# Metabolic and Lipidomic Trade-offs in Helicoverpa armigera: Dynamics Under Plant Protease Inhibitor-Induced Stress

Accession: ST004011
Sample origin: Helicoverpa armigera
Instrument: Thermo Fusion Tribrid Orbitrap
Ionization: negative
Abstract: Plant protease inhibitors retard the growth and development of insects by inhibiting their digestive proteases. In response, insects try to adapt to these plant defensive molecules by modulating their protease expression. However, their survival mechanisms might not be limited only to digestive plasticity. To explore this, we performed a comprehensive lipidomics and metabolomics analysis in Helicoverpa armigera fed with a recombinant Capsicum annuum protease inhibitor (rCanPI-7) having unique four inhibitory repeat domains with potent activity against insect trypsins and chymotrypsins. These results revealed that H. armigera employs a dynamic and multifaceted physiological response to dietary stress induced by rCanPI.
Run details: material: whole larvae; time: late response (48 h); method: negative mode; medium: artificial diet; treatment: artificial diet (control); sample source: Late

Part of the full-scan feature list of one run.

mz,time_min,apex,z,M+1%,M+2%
447.2954,4.96,1.1e4,-,-,-
370.8864,4.96,1.0e4,-,-,-
698.2870,4.99,7.4e4,1,34,-
740.4383,4.99,7.0e4,1,51,13
671.2680,4.99,6.4e4,1,35,34
763.2034,4.99,3.2e4,1,43,-
559.3426,4.99,3.1e4,1,32,-
530.8664,4.99,3.0e4,-,-,-
723.4091,4.99,2.8e4,-,-,-
701.4632,4.99,2.1e4,-,-,-
775.3055,4.99,1.8e4,-,-,-
779.4503,4.99,1.5e4,-,-,-
515.8967,4.99,1.5e4,-,-,-
464.8782,4.99,1.4e4,-,-,-
639.4849,4.99,1.4e4,1,52,-
451.2830,4.99,1.4e4,-,-,-
793.2798,4.99,1.3e4,1,57,-
754.3391,4.99,1.3e4,-,-,-
479.3100,4.99,1.2e4,-,-,-
484.9542,4.99,1.1e4,-,-,-
549.3133,4.99,1.1e4,-,-,-
883.6306,4.99,9.7e3,-,-,-
356.2053,4.99,9.4e3,-,-,-
439.2831,5.02,9.1e4,1,21,32
372.1243,5.02,8.3e4,1,14,-
653.4274,5.02,7.2e4,1,41,-
472.3643,5.02,5.5e4,1,28,-
489.2775,5.02,3.6e4,1,36,-
538.3331,5.02,3.5e4,1,38,-
716.4873,5.02,3.0e4,-,-,-
643.3986,5.02,2.2e4,1,39,46
637.4689,5.02,1.9e4,-,-,-
343.1217,5.02,1.8e4,-,-,-
466.3021,5.02,1.8e4,-,-,-
553.2703,5.02,1.6e4,-,-,-
461.3119,5.02,1.5e4,-,-,-
434.3043,5.02,1.5e4,-,-,-
326.9031,5.02,1.4e4,-,-,-
963.4248,5.02,1.2e4,-,-,-
633.4371,5.02,1.1e4,-,-,-
370.1815,5.02,9.7e3,-,-,-
346.1006,5.02,9.6e3,-,-,-
414.1349,5.02,9.6e3,-,-,-
328.1348,5.05,5.1e4,-,-,-
327.2903,5.05,2.6e4,-,-,-
353.1298,5.05,2.4e4,-,-,-
509.3306,5.05,2.2e4,-,-,-
283.2641,5.05,2.1e4,-,-,-
635.4531,5.05,2.0e4,1,51,-
328.1264,5.05,1.9e4,-,-,-
446.2888,5.05,1.9e4,-,-,-
563.2894,5.05,1.8e4,-,-,-
498.9154,5.05,1.6e4,-,-,-
325.1323,5.05,1.6e4,-,-,-
362.1666,5.05,9.7e3,-,-,-
607.4586,5.08,9.2e4,1,46,-
572.8516,5.08,2.9e4,-,-,-
436.8767,5.08,2.8e4,-,-,-
368.8893,5.08,2.5e4,-,-,-
481.2994,5.08,1.8e4,-,-,-
662.3652,5.08,1.8e4,-,-,-
730.3529,5.08,1.2e4,-,-,-
788.5086,5.08,1.1e4,-,-,-
629.4402,5.08,1.0e4,-,-,-
482.9570,5.08,9.9e3,-,-,-
394.8907,5.11,3.7e4,-,-,-
798.3397,5.11,1.0e4,-,-,-
356.1295,5.14,3.1e4,-,-,-
603.4267,5.14,1.7e4,-,-,-
484.2735,5.14,1.7e4,-,-,-
387.2862,5.14,1.4e4,-,-,-
452.2030,5.14,1.1e4,-,-,-
606.2555,5.17,1.7e4,-,-,-
375.2668,5.17,9.6e3,-,-,-
616.2842,5.20,8.0e4,1,25,-
684.2717,5.20,5.8e4,1,28,-
752.2592,5.20,3.8e4,1,27,-
820.2466,5.20,3.0e4,1,31,-
888.2339,5.20,1.9e4,1,40,-
366.3010,5.20,1.7e4,-,-,-
694.3078,5.20,1.4e4,-,-,-
762.2955,5.20,1.3e4,-,-,-
814.2297,5.20,1.3e4,-,-,-
956.2217,5.20,1.3e4,-,-,-
819.4338,5.20,1.1e4,1,61,-
1024.2091,5.20,1.1e4,-,-,-
640.3702,5.23,7.5e4,1,36,-
352.2855,5.23,7.1e4,1,22,-
737.3578,5.23,2.9e4,1,47,-
976.2862,5.23,2.9e4,1,32,-
558.3332,5.23,2.2e4,-,-,-
662.3909,5.23,1.8e4,-,-,-
705.2868,5.23,1.6e4,-,-,-
626.3205,5.23,1.6e4,-,-,-
830.2827,5.23,1.4e4,-,-,-
1044.2736,5.23,1.3e4,-,-,-
898.2700,5.23,1.2e4,-,-,-
1112.2607,5.23,1.0e4,-,-,-
674.2431,5.23,9.9e3,-,-,-
834.2946,5.23,9.8e3,-,-,-
966.2574,5.23,9.6e3,-,-,-
691.3677,5.26,9.5e4,1,42,9
772.3242,5.26,6.7e4,1,34,10
840.3115,5.26,4.0e4,1,33,-
908.2989,5.26,3.0e4,1,34,-
759.3547,5.26,2.5e4,1,45,-
667.4065,5.26,1.5e4,-,-,-
538.2683,5.26,1.4e4,-,-,-
742.2304,5.26,1.1e4,-,-,-
766.3072,5.26,1.1e4,-,-,-
426.3011,5.29,5.0e4,1,28,-
428.1868,5.32,1.5e4,-,-,-
502.8494,5.32,1.1e4,-,-,-
365.2307,5.35,2.4e4,-,-,-
474.1921,5.35,1.7e4,-,-,-
602.3479,5.38,5.6e4,1,30,-
539.3522,5.38,5.3e4,1,31,-
508.3406,5.38,4.1e4,1,29,-
587.2991,5.38,2.8e4,1,32,32
507.3146,5.38,2.7e4,1,35,-
653.3450,5.38,1.2e4,-,-,-
667.2647,5.41,3.4e4,1,30,-
605.8878,5.41,1.3e4,-,-,-
711.3054,5.41,1.0e4,-,-,-
506.3249,5.44,9.0e4,1,29,9
500.8525,5.44,1.9e4,-,-,-
382.1450,5.44,1.4e4,-,-,-
574.8484,5.44,1.0e4,-,-,-
428.9612,5.44,9.6e3,-,-,-
575.8632,5.44,9.6e3,-,-,-
353.1423,5.47,3.9e4,-,-,-
398.1399,5.47,2.9e4,-,-,-
523.2733,5.47,2.8e4,1,34,-
570.8366,5.47,1.4e4,-,-,-
443.8972,5.47,9.6e3,-,-,-
580.8653,5.50,2.6e4,-,-,-
409.2957,5.50,1.3e4,-,-,-
296.8900,5.50,1.1e4,-,-,-
496.9488,5.50,1.1e4,-,-,-
646.8563,5.52,5.2e4,1,12,-
537.9002,5.52,2.1e4,-,-,-
553.3298,5.52,2.0e4,1,33,-
568.8401,5.52,1.7e4,-,-,-
636.8278,5.52,1.4e4,-,-,-
416.3167,5.52,1.3e4,-,-,-
265.9505,5.52,1.1e4,-,-,-
463.2886,5.55,7.0e4,1,26,-
640.8392,5.55,2.2e4,-,-,-
667.5323,5.55,2.0e4,1,38,-
447.9091,5.55,1.4e4,-,-,-
434.8619,5.55,1.2e4,-,-,-
772.8023,5.55,9.7e3,-,-,-
365.2461,5.58,9.3e4,1,22,36
429.1947,5.58,6.5e4,1,23,-
718.8555,5.58,5.3e4,1,14,-
253.2171,5.58,4.1e4,1,15,-
714.8437,5.58,4.0e4,-,-,-
792.8598,5.58,3.9e4,1,15,-
260.8736,5.58,3.6e4,-,-,-
672.8590,5.58,3.2e4,-,-,-
666.8415,5.58,2.5e4,-,-,-
412.1919,5.58,1.8e4,-,-,-
445.1897,5.58,1.8e4,-,-,-
743.4373,5.58,1.5e4,-,-,-
690.7803,5.58,1.4e4,-,-,-
353.3059,5.58,1.2e4,-,-,-
379.9215,5.58,1.2e4,-,-,-
704.8151,5.58,1.1e4,-,-,-
802.8164,5.58,1.1e4,-,-,-
531.2760,5.58,9.6e3,-,-,-
650.8680,5.61,8.8e4,1,11,-
724.8725,5.61,8.2e4,1,13,-
604.8716,5.61,5.0e4,-,-,-
418.8303,5.61,3.3e4,-,-,-
598.8540,5.61,2.6e4,-,-,-
740.8463,5.61,2.4e4,-,-,-
328.8609,5.61,2.1e4,-,-,-
583.4943,5.61,2.0e4,-,-,-
808.8340,5.61,1.5e4,-,-,-
502.3304,5.61,1.4e4,-,-,-
532.8657,5.61,1.3e4,-,-,-
758.7675,5.61,1.1e4,-,-,-
311.2016,5.61,1.1e4,-,-,-
495.3149,5.64,7.8e4,1,29,-
512.3591,5.64,4.2e4,-,-,-
782.8310,5.64,2.8e4,-,-,-
860.8473,5.64,1.9e4,-,-,-
854.8299,5.64,1.9e4,-,-,-
566.9030,5.64,1.6e4,-,-,-
776.8144,5.64,1.3e4,-,-,-
780.8258,5.64,1.0e4,-,-,-
500.2077,5.67,3.7e4,1,22,-
786.8429,5.67,3.0e4,1,21,-
460.3044,5.67,2.1e4,-,-,-
568.1950,5.67,1.8e4,-,-,-
451.3428,5.67,1.4e4,-,-,-
850.8186,5.67,1.3e4,-,-,-
299.0986,5.67,1.2e4,-,-,-
665.3158,5.67,9.8e3,-,-,-
445.3168,5.67,9.6e3,-,-,-
